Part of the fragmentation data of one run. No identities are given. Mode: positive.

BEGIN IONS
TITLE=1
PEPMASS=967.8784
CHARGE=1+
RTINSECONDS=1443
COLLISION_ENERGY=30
819.8632 11
611.6853 9
603.9500 8
574.9946 9
472.8009 9
472.7637 10
439.8288 9
401.3518 28
386.3399 31
384.3253 100
355.2982 18
339.3254 9
284.9068 9
276.0277 10
END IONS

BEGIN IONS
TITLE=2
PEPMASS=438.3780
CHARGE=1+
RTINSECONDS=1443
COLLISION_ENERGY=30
302.7966 90
239.1488 100
204.2510 74
143.8155 83
133.0858 83
91.0545 85
62.0192 89
END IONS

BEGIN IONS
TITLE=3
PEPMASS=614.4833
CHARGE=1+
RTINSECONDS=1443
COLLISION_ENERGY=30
586.3976 22
407.1978 20
335.7828 22
302.7855 72
292.2186 21
159.0563 19
133.0856 89
129.9784 19
126.9329 20
114.9965 19
89.0601 100
57.0861 19
54.0304 18
END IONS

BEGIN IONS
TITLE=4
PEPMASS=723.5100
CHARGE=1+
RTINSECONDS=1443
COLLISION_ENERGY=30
662.6622 19
551.3277 38
495.2653 100
448.0477 18
439.2017 34
302.7891 57
301.2963 16
261.7815 16
249.9706 16
177.9631 18
118.9482 16
66.9546 17
END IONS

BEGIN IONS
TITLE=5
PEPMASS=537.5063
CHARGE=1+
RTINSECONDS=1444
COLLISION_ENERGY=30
537.5026 15
535.1239 12
430.8067 13
397.0012 10
372.9936 10
302.7907 36
299.3050 18
282.2781 100
281.2952 14
270.1108 11
104.0857 10
102.9185 9
95.0858 14
93.0368 17
71.0783 11
END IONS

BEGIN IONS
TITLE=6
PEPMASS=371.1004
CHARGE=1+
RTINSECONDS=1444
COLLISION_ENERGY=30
345.2733 20
302.7935 100
285.0092 67
176.1503 23
129.0547 38
91.0578 76
73.0473 34
51.9360 18
END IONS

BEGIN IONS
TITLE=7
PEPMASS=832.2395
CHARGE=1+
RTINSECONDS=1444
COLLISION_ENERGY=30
828.7123 74
729.7513 61
702.6954 75
355.0678 77
302.8019 100
301.1897 51
290.2187 53
151.1024 58
139.9817 59
133.8780 52
132.0125 51
90.8906 57
END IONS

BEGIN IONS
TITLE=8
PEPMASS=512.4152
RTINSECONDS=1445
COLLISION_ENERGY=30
371.9102 27
334.1716 29
302.7837 28
247.9606 28
210.8626 24
210.8456 100
210.8265 90
194.9472 25
180.0350 23
175.2222 23
133.0855 64
126.0676 27
89.0742 28
89.0599 77
76.9188 24
END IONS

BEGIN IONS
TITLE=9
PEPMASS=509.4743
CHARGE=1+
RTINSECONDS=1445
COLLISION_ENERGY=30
509.4737 70
504.3907 40
484.9978 35
467.2005 53
437.4709 47
349.0831 34
338.2412 34
318.8060 36
302.7984 100
296.6843 36
248.2271 34
234.2750 31
187.9650 33
178.1905 44
159.8833 45
95.0856 38
93.0372 51
74.9575 39
57.9022 38
END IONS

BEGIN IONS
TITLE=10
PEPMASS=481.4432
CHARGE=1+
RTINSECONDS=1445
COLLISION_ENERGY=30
436.3911 33
399.4219 33
302.7900 100
209.8242 28
145.1059 28
68.8901 31
END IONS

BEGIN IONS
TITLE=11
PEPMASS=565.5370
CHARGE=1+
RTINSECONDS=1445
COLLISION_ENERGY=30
565.5350 25
316.9909 23
310.3092 94
302.7928 51
282.2786 100
248.2059 18
185.0887 24
93.0369 19
72.0222 18
56.9563 18
55.0409 17
END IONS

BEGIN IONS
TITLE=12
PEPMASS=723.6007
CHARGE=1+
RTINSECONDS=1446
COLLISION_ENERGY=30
723.5989 100
705.8410 5
620.8372 4
612.5892 4
551.3256 11
495.2650 20
480.8493 4
439.2003 4
429.8690 4
423.6906 4
398.8725 4
302.8040 7
302.7827 15
272.2704 4
160.9587 4
67.0551 4
END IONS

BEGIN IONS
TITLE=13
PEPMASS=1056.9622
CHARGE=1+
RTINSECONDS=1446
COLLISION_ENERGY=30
1035.6436 21
1004.5074 27
885.9974 19
702.4813 23
687.3333 23
551.3504 18
533.9350 21
384.3252 62
337.2085 19
302.7932 66
301.2007 18
291.1362 20
271.8672 19
271.8496 17
266.0580 17
140.0797 19
74.0970 100
END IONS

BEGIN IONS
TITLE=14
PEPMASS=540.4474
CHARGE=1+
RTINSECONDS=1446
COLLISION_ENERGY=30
524.8120 31
449.4106 34
446.3122 36
436.9890 39
302.8014 60
302.7815 61
212.2569 32
190.2348 29
133.0856 68
89.0599 100
84.9849 35
57.9720 32
END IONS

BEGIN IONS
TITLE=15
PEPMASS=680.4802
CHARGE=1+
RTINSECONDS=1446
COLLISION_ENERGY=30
551.3293 65
500.0058 36
495.2645 100
340.9029 39
302.8011 72
279.2533 37
94.9040 36
91.1222 33
63.9449 36
56.0711 30
END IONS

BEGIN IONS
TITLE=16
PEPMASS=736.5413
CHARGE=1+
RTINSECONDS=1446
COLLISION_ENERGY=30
306.8405 10
268.3326 10
233.7347 9
76.0235 9
74.0969 100
67.8984 9
62.0012 15
END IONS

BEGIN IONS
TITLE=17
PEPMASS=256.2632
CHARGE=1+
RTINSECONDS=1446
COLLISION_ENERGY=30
256.2628 100
214.0931 6
163.0750 37
159.8905 8
144.1380 21
117.0461 7
79.9865 7
62.0846 9
59.0497 12
58.9112 7
END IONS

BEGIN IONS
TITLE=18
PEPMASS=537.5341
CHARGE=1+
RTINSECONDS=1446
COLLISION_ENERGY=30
532.3066 10
490.2847 13
389.4079 10
302.8023 16
302.7824 28
299.3047 20
289.8702 10
282.2784 100
281.2947 18
262.1775 12
260.7296 10
244.2986 12
231.2614 12
198.8066 10
183.8192 10
178.0553 10
175.0092 12
139.9412 10
95.0859 11
93.0368 17
END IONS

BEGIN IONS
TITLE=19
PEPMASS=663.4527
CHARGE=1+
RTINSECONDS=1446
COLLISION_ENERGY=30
645.6284 13
602.9401 7
598.3530 6
578.6608 5
551.3276 9
495.2645 36
478.7908 5
465.2901 6
439.2026 12
427.6997 5
381.3832 100
364.3570 23
310.3099 5
302.7982 12
263.2954 6
159.8732 5
100.1123 42
91.9408 5
87.9623 5
67.8848 5
62.0939 8
51.0369 5
END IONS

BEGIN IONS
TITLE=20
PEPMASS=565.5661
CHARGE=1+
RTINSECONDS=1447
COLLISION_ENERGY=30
499.1967 21
310.3096 100
302.7977 26
298.6966 18
282.2782 82
281.2947 28
183.0454 19
179.8107 19
140.9600 19
60.0269 18
END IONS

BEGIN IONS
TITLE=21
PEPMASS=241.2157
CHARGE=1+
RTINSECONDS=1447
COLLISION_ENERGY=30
241.2154 100
214.0717 28
177.0079 56
168.1013 39
162.9925 39
150.0149 30
135.1166 44
121.1008 41
86.8766 35
83.0317 31
81.0703 37
76.8964 29
57.0705 37
57.0169 28
END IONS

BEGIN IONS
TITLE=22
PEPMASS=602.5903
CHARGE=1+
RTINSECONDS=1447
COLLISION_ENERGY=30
302.7949 47
252.3568 23
240.1929 26
214.6179 41
214.6073 58
210.5068 100
210.4867 93
210.4688 20
210.4050 24
157.5698 25
112.7961 23
100.6984 23
END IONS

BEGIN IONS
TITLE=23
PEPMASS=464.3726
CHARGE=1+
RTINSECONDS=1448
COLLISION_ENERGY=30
457.7722 28
302.7856 100
289.3096 32
279.9553 26
234.2799 28
227.7697 29
189.8088 26
186.8341 29
171.1378 31
152.8826 27
74.0970 32
74.0551 34
59.0833 26
END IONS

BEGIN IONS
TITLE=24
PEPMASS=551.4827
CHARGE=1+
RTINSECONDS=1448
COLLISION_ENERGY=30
422.5000 49
312.8253 45
302.7841 100
276.1339 52
261.1084 52
215.1332 46
183.8920 49
144.1700 44
118.1374 45
72.0015 44
END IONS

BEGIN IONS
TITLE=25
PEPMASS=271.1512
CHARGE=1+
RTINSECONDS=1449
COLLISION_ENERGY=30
271.1508 100
242.7302 6
229.1041 13
213.9519 16
211.0937 7
202.1550 6
144.8332 6
108.1303 5
61.9979 8
END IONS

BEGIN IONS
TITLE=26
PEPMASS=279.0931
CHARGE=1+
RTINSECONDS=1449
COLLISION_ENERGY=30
279.0926 100
272.7933 3
271.0663 4
245.9780 4
189.8208 4
149.0229 30
107.8755 4
85.8832 3
END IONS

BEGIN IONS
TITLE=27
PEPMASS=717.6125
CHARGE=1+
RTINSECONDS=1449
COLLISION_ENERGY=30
469.5345 38
454.1941 42
452.7485 39
434.2171 42
433.3247 48
387.3490 46
384.3250 100
302.7910 93
246.1219 42
176.9184 43
170.9020 37
110.0491 47
105.0700 72
104.9077 39
88.9356 40
END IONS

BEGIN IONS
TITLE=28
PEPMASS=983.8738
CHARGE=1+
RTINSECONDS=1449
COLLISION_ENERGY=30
810.8264 1
701.7048 1
665.5944 3
631.1462 1
508.5910 1
502.9469 1
401.3518 30
384.3249 100
367.2994 3
355.2985 12
355.2637 1
353.2811 2
302.7962 5
245.1583 1
213.1626 1
201.1632 2
185.1326 1
145.1011 2
131.0852 5
122.0965 2
117.0702 2
105.0698 4
END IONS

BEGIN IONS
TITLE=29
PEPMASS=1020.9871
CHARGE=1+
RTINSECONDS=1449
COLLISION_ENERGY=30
1017.1628 52
747.7155 62
646.4507 47
624.5471 60
579.5381 52
502.1674 47
303.0814 51
302.7921 55
215.2302 100
215.2190 96
182.1373 41
97.1012 45
95.0857 79
85.1015 49
81.0702 73
71.0860 63
END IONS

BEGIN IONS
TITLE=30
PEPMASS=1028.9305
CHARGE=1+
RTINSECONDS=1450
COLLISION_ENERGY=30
828.9764 5
755.2875 5
401.3516 33
384.3253 100
355.2980 13
280.9554 5
221.0364 5
211.9735 5
211.9666 16
211.9542 20
138.0778 5
103.9243 4
81.0803 5
END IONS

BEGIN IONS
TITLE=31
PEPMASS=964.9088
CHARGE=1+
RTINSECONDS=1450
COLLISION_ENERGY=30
701.4313 20
646.6307 32
645.6277 32
488.0495 16
424.3195 14
382.3866 51
381.3836 100
302.8016 34
302.1288 15
215.1847 15
204.1023 15
160.9829 14
159.0215 13
148.1243 16
140.9621 15
107.9376 13
100.1122 31
98.9966 13
END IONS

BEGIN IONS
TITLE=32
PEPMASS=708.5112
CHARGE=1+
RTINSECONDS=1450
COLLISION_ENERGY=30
629.8879 32
613.4597 39
551.3273 60
513.6218 32
502.0231 30
495.2648 100
483.9443 31
456.8628 29
332.0495 30
302.7928 70
224.7879 31
185.8386 31
69.9564 29
51.9921 32
END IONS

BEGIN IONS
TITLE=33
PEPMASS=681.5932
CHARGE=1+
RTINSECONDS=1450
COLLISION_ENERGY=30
645.6278 23
645.5731 2
627.6065 1
593.1033 1
545.8195 1
400.3202 2
384.3253 5
381.4054 1
381.3829 100
379.2167 1
364.3561 24
348.1327 1
314.7255 1
302.7967 4
159.9056 1
131.0852 1
117.1387 1
117.0700 1
105.0698 4
100.1123 28
83.0859 1
55.9328 1
END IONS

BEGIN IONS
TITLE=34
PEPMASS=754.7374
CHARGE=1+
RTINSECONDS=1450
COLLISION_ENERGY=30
645.6332 20
426.9116 22
381.3821 37
302.7904 29
213.2536 100
213.2454 23
142.0226 19
122.9831 20
113.1542 20
74.0968 59
62.0081 19
END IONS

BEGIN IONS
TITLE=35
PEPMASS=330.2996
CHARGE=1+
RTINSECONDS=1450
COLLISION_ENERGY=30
302.7973 100
216.1264 30
110.6747 25
96.3687 26
95.5019 24
87.7164 28
73.5662 24
72.3600 24
64.7910 28
62.1360 54
59.7856 33
59.4469 27
57.6297 26
51.7945 24
50.3661 29
END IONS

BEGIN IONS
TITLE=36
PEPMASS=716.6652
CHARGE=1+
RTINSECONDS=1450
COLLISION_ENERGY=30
658.4910 52
639.6355 50
628.5568 46
485.1933 42
477.2341 59
386.3408 100
363.1874 45
356.8506 44
302.7963 82
299.8520 47
281.1744 45
188.9317 46
133.0858 51
89.0599 87
END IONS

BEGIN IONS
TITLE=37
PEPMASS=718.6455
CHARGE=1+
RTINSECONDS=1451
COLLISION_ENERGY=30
452.6507 16
448.2164 15
431.7552 15
401.3516 32
401.3236 18
384.3250 100
363.2233 15
322.1509 15
306.7859 16
302.7975 21
266.7490 16
266.1841 17
214.1310 52
111.1262 14
101.9709 15
END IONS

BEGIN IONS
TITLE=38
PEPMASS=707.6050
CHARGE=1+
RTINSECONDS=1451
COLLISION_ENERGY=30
707.6044 100
640.9134 21
393.3105 22
386.1479 18
334.7722 18
327.6975 18
302.7898 22
225.9876 19
193.9863 18
188.0772 17
111.9741 20
101.0137 15
97.9415 21
75.9448 17
61.9937 20
END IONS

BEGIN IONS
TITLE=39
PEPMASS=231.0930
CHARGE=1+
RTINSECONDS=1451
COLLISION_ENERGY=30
231.0930 100
153.0904 7
127.1117 14
114.9546 5
112.0143 5
77.0628 5
67.9702 5
END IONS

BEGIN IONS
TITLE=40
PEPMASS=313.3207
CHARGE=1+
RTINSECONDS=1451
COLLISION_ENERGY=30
313.3200 61
302.8008 23
172.1691 70
149.0231 30
142.1588 74
114.9701 8
91.0545 100
81.9144 9
52.0199 9
END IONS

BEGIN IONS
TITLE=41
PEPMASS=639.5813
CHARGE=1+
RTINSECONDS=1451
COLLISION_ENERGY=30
602.7636 22
578.4354 26
493.3784 29
452.8994 24
358.3090 39
356.1414 26
328.3006 24
303.2636 23
214.9245 100
202.2070 24
157.1371 22
117.0064 26
106.8855 21
106.8652 28
100.0645 20
53.9439 21
END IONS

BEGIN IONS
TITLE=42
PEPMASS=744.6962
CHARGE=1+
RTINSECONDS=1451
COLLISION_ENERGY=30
709.5696 30
709.4578 15
663.3117 16
527.9247 14
386.3404 35
384.3258 30
381.2826 13
302.7935 100
287.1607 14
269.2406 13
257.2068 15
245.9888 12
235.7989 14
100.9239 13
86.0736 12
84.1138 12
84.0393 12
60.0813 13
END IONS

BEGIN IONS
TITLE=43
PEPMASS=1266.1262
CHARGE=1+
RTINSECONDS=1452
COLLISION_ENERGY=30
999.1207 13
709.6535 18
601.9872 12
519.5597 12
426.2482 16
401.3513 34
391.0884 12
384.3252 100
338.6570 12
321.7536 14
302.8245 12
302.7952 45
302.7654 13
300.8946 12
217.9059 12
204.9613 11
END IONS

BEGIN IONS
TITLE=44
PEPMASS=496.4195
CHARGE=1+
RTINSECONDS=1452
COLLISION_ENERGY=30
371.9728 50
361.3846 45
235.1182 45
169.1538 46
155.9383 44
133.0856 87
89.0598 100
63.9504 39
52.8956 44
END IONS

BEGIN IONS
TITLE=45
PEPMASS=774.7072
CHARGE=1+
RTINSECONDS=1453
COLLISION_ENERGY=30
714.0439 3
701.1387 3
450.9592 2
401.3511 6
384.3263 19
302.7931 8
227.9076 3
217.1644 3
74.0969 100
65.9152 2
END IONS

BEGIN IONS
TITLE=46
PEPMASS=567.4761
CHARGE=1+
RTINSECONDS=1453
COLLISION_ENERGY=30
567.4757 100
476.8141 33
344.8943 24
303.9425 27
302.7826 30
252.2446 26
166.0329 25
108.9089 26
END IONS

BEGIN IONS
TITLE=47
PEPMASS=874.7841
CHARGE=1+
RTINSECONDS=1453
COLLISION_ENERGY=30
862.3989 49
701.1827 96
637.5524 57
575.5010 62
541.5119 47
399.0479 44
325.3910 47
302.8016 100
302.7815 86
150.1877 46
135.9823 45
73.9798 42
END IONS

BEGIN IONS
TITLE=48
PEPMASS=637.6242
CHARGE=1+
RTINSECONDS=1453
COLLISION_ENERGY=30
552.0043 51
355.3682 87
302.7895 100
144.0048 46
95.1229 46
END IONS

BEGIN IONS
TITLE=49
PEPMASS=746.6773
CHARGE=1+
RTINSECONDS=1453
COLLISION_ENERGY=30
704.3122 4
558.5234 2
415.9653 2
401.3517 31
385.3280 6
384.3536 3
384.3251 100
367.2986 4
355.2988 10
345.1451 2
328.9688 2
302.7910 9
201.1633 2
170.1820 1
133.0856 2
131.0854 4
117.0698 3
105.0700 5
93.0597 2
89.0600 3
78.0910 2
71.0671 1
END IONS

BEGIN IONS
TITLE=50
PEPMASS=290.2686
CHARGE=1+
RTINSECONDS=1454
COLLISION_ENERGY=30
290.2682 100
273.2583 17
242.2477 18
213.0653 18
213.0462 43
200.8760 18
138.1286 16
78.9973 14
END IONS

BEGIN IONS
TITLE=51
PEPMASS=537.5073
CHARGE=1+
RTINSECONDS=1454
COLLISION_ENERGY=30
537.5046 17
430.4294 16
376.8372 13
329.1677 14
302.7851 38
299.3058 17
282.2782 100
281.2944 30
192.1282 13
125.9647 16
END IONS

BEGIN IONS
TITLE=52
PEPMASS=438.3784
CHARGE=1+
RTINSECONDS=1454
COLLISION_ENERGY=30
414.2063 49
366.9759 52
302.8011 95
302.7810 78
147.8225 39
133.0858 51
120.8374 42
96.0051 44
89.0600 100
78.9837 41
78.0154 43
59.9572 43
END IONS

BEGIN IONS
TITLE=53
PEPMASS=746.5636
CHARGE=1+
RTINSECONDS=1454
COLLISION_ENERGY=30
470.4203 2
467.0418 2
401.3514 29
398.7434 2
385.3283 5
384.3251 100
367.2984 5
355.2977 12
302.7996 4
302.7811 2
205.0714 2
145.1009 2
133.0857 4
131.0853 4
118.1318 2
117.0697 4
105.0700 5
89.0601 4
58.0863 2
END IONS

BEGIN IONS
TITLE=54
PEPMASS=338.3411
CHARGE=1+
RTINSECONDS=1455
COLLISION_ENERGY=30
338.3394 99
321.3137 65
303.3043 100
302.7995 83
257.3146 48
209.0756 49
204.0118 43
135.1163 51
132.8541 52
128.1067 47
121.1013 51
114.0917 53
111.1168 82
101.0598 73
97.1015 84
95.0856 56
83.0860 98
81.0702 57
69.0703 66
END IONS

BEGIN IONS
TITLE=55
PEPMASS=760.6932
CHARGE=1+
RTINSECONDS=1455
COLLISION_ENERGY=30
690.9928 22
422.2688 25
385.3292 46
384.3256 36
302.7947 34
284.7190 21
211.9473 100
211.9346 62
184.0730 82
122.0886 19
76.0902 22
74.0969 23
62.0360 30
END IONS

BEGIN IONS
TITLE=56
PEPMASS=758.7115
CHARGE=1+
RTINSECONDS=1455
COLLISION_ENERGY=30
477.3951 6
386.3399 8
384.3257 5
375.8178 5
334.0464 4
329.2870 5
329.0202 4
302.7831 15
253.7919 5
251.7723 5
188.8023 5
184.0731 9
96.0374 4
74.0969 100
END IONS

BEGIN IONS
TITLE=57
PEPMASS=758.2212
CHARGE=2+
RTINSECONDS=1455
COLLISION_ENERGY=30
531.5072 29
451.2104 29
386.3423 38
384.3260 43
359.0273 74
344.9749 39
325.5300 26
302.7925 61
299.0610 100
276.3788 27
214.6089 63
214.5986 55
185.7493 26
184.0729 38
167.0555 39
130.2405 25
118.7963 25
113.7809 25
111.0185 25
108.0441 26
END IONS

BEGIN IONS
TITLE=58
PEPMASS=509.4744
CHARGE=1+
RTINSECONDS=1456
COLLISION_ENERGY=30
509.4716 100
502.2836 47
302.7999 98
302.7817 77
226.1322 44
176.1424 45
139.0874 48
138.8411 43
122.9347 46
108.8486 41
95.0857 56
END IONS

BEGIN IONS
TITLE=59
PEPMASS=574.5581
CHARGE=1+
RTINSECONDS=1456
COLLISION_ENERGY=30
335.7872 56
316.1857 59
314.2701 57
302.7946 100
251.1971 52
191.8021 52
175.1063 48
162.9432 58
144.0441 58
106.9603 46
77.0254 57
END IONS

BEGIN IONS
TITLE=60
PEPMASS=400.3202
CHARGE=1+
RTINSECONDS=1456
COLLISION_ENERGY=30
339.1685 79
302.7954 93
194.8430 74
189.9439 100
185.7997 66
175.8856 86
119.0491 95
78.0924 69
74.0971 98
END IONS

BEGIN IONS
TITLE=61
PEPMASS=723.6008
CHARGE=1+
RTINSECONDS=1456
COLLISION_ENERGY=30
723.5986 100
705.5107 7
705.4485 7
593.6066 4
551.3276 8
495.2639 25
466.1913 4
426.7617 4
322.2686 4
302.7971 18
284.0407 3
262.2893 3
64.9448 4
52.9987 3
END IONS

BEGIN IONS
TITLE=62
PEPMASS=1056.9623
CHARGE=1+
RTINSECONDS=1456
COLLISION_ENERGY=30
908.7544 31
530.9846 28
481.3836 29
480.7208 25
477.9719 28
437.1666 26
401.3525 41
384.3253 83
321.8719 27
302.7968 93
280.3003 24
234.1013 24
121.1230 28
74.0969 100
END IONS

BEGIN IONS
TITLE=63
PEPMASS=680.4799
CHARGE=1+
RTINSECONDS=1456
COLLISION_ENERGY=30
551.3268 23
495.2650 25
449.6829 12
422.7236 11
302.8019 15
302.7855 26
271.8041 11
239.2360 11
211.0289 100
211.0168 18
146.8923 11
102.0519 11
92.9619 12
62.0686 15
END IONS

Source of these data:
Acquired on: Thermo Q Exactive HF-X Orbitrap
This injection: method: data-dependent MS2, positive mode; run type: pooled QC; material: Hep3B Cells; chromatography: Reversed phase; Thermo Accucore C30 (150 x 2.1mm,2.6um)
Title: Hep3B PNPLA3 wild type and PNPLA3(I148M) lipidomics
